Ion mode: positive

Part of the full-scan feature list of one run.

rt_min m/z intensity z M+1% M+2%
12.59 193.013 9.1e0 - - -
12.60 111.523 7.1e1 - - -
12.61 100.512 5.4e1 - - -
12.63 112.518 4.0e1 - - -
12.63 245.893 1.2e1 - - -
12.64 276.895 8.1e0 - - -
12.65 285.898 1.0e1 - - -
12.65 125.957 1.0e1 - - -
12.66 224.992 2.1e1 - - -
12.66 279.155 9.6e0 - - -
12.68 101.507 1.1e1 - - -
12.69 139.992 4.5e1 - - -
12.69 178.991 1.0e1 - - -
12.70 146.984 1.5e1 - - -
12.71 354.968 6.7e0 - - -
12.71 111.946 5.1e0 - - -
12.72 143.961 5.7e1 - - -
12.72 143.026 4.6e0 - - -
12.73 128.955 2.0e1 - - -
12.73 112.520 5.1e1 - - -
12.74 109.515 7.1e0 - - -
12.75 100.014 2.2e1 - - -
12.77 111.525 7.2e1 - - -
12.77 113.962 2.9e1 - - -
12.78 111.828 5.1e0 - - -
12.79 114.010 1.3e1 - - -
12.80 130.967 2.2e1 - - -
12.80 299.899 1.2e1 - - -
12.81 143.961 6.4e1 - - -
12.82 670.632 6.1e0 - - -
12.83 110.517 1.5e1 - - -
12.84 101.074 3.5e1 - - -
12.84 100.013 1.7e1 - - -
12.85 124.959 1.6e1 - - -
12.86 195.989 4.1e1 - - -
12.86 340.337 7.1e0 - - -
12.87 385.293 4.9e1 - - -
12.89 284.912 2.7e1 - - -
12.89 140.952 1.9e1 - - -
12.90 241.887 5.7e1 - - -
12.90 137.973 1.4e1 - - -
12.92 141.962 8.6e1 - - -
12.92 110.520 1.7e1 - - -
12.93 143.968 6.9e1 - - -
12.93 113.969 3.5e1 - - -
12.94 154.974 7.9e1 - - -
12.95 112.519 4.5e1 - - -
12.95 165.983 4.5e1 - - -
12.95 108.025 1.6e1 - - -
12.95 156.977 1.5e1 - - -
12.95 146.973 7.1e0 - - -
12.96 188.980 1.6e1 - - -
12.96 158.008 1.5e1 - - -
12.96 111.969 8.7e0 - - -
12.97 100.511 6.7e1 - - -
12.98 113.017 3.9e1 - - -
12.98 130.972 1.9e1 - - -
12.99 114.022 1.0e1 - - -
13.00 683.408 7.1e0 - - -
13.01 140.997 5.7e1 - - -
13.01 195.999 4.3e1 - - -
13.01 114.016 2.4e1 - - -
13.01 187.985 2.1e1 - - -
13.01 102.032 1.4e1 - - -
13.01 179.003 1.3e1 - - -
13.02 140.955 3.3e1 - - -
13.03 108.019 1.1e1 - - -
13.04 139.991 5.6e1 - - -
13.04 115.970 1.4e1 - - -
13.06 111.523 8.1e1 - - -
13.06 141.953 4.7e1 - - -
13.07 575.387 9.1e0 - - -
13.08 143.965 6.4e1 - - -
13.08 125.958 2.1e1 - - -
13.09 154.975 7.9e1 - - -
13.09 113.015 4.7e1 - - -
13.09 145.972 1.8e1 - - -
13.09 531.388 1.2e1 - - -
13.09 151.999 7.1e0 - - -
13.10 142.988 1.7e1 - - -
13.10 101.499 1.0e1 - - -
13.11 313.888 1.5e1 - - -
13.11 138.987 6.1e0 - - -
13.12 144.978 2.4e1 - - -
13.13 241.890 5.4e1 - - -
13.13 146.979 1.6e1 - - -
13.13 110.971 7.1e0 - - -
13.14 195.995 5.1e1 - - -
13.14 108.033 9.9e0 - - -
13.14 550.507 6.1e0 - - -
13.15 145.955 3.1e1 - - -
13.15 224.998 2.8e1 - - -
13.15 125.980 1.3e1 - - -
13.15 144.988 1.3e1 - - -
13.15 109.528 9.9e0 - - -
13.15 463.338 6.1e0 - - -
13.16 100.014 2.1e1 - - -
13.18 575.388 1.5e1 - - -
13.18 608.664 6.1e0 - - -
13.19 172.984 2.0e1 - - -
13.21 154.973 7.3e1 - - -
13.21 181.984 8.1e0 - - -
13.22 113.018 5.5e1 - - -
13.22 258.863 5.1e0 - - -
13.23 183.976 2.0e1 - - -
13.23 115.968 1.1e1 - - -
13.24 165.986 4.3e1 - - -
13.25 287.907 8.3e0 - - -
13.26 141.968 8.3e1 - - -
13.26 108.972 8.1e0 - - -
13.27 112.960 7.1e0 - - -
13.28 139.986 4.6e1 - - -
13.28 271.902 9.1e0 - - -
13.28 526.473 8.0e0 - - -
13.30 158.967 7.4e1 - - -
13.30 110.515 1.6e1 - - -
13.30 508.478 7.1e0 - - -
13.31 450.414 1.1e1 - - -
13.31 420.782 8.1e0 - - -
13.31 110.956 7.1e0 - - -
13.32 101.077 3.4e1 - - -
13.34 143.964 8.9e1 - - -
13.34 195.998 4.0e1 - - -
13.34 155.988 1.5e1 - - -
13.34 102.093 6.1e0 - - -
13.35 536.510 1.2e1 - - -
13.35 538.563 8.1e0 - - -
13.36 141.963 9.1e1 - - -
13.36 113.966 2.9e1 - - -
13.38 100.013 2.4e1 - - -
13.38 153.987 1.6e1 - - -
13.38 142.955 1.1e1 - - -
13.39 200.996 1.6e1 - - -
13.39 141.965 9.0e1 - - -
13.39 140.951 2.3e1 - - -
13.40 284.910 3.3e1 - - -
13.41 119.012 1.2e1 - - -
13.41 151.988 1.1e1 - - -
13.43 144.978 1.7e1 - - -
13.43 341.244 9.9e0 - - -
13.44 110.958 7.1e0 - - -
13.45 141.005 4.4e1 - - -
13.45 648.711 7.1e0 - - -
13.45 100.512 7.2e1 - - -
13.46 137.971 2.1e1 - - -
13.46 126.982 8.9e0 - - -
13.48 274.884 2.1e1 - - -
13.50 112.518 4.1e1 - - -
13.50 153.964 2.5e1 - - -
13.50 101.512 1.3e1 - - -
13.50 109.517 7.1e0 - - -
13.51 101.073 3.9e1 - - -
13.51 284.918 3.9e1 - - -
13.52 143.959 6.9e1 - - -
13.53 108.021 1.7e1 - - -
13.54 113.020 5.1e1 - - -
13.54 241.888 4.7e1 - - -
13.54 385.280 1.2e1 - - -
13.55 165.987 3.6e1 - - -
13.55 115.963 1.0e1 - - -
13.56 155.975 1.1e1 - - -
13.56 145.964 2.6e1 - - -
13.57 114.014 1.3e1 - - -
13.57 139.024 1.0e1 - - -
13.58 137.974 1.2e1 - - -
13.58 128.948 6.1e0 - - -
13.59 112.522 4.7e1 - - -
13.60 100.510 8.0e1 - - -
13.61 153.956 1.6e1 - - -
13.61 270.898 9.8e0 - - -
13.61 139.983 5.0e1 - - -
13.61 196.997 9.1e0 - - -
13.61 620.598 7.1e0 - - -
13.62 125.970 1.7e1 - - -
13.62 592.586 1.5e1 - - -
13.62 257.907 6.2e0 - - -
13.63 110.527 1.3e1 - - -
13.64 109.521 8.1e0 - - -
13.65 101.069 4.1e1 - - -
13.65 602.621 9.1e0 - - -
13.65 478.438 6.1e0 - - -
13.66 355.908 6.1e0 - - -
13.66 119.017 1.1e1 - - -
13.68 510.502 1.5e1 - - -
13.69 154.972 6.3e1 - - -
13.69 113.019 5.3e1 - - -
13.69 115.968 1.3e1 - - -
13.69 101.520 7.1e0 - - -
13.70 101.003 8.1e0 - - -
13.70 588.540 6.5e0 - - -
13.72 142.994 2.5e1 - - -
13.72 108.023 1.2e1 - - -
13.72 682.641 4.1e0 - - -
13.73 165.981 2.8e1 - - -
13.74 172.980 1.8e1 - - -
13.74 628.544 6.1e0 - - -
13.77 114.022 1.6e1 - - -
13.77 154.967 5.3e1 - - -
13.77 149.945 9.7e0 - - -
13.77 125.953 6.0e0 - - -
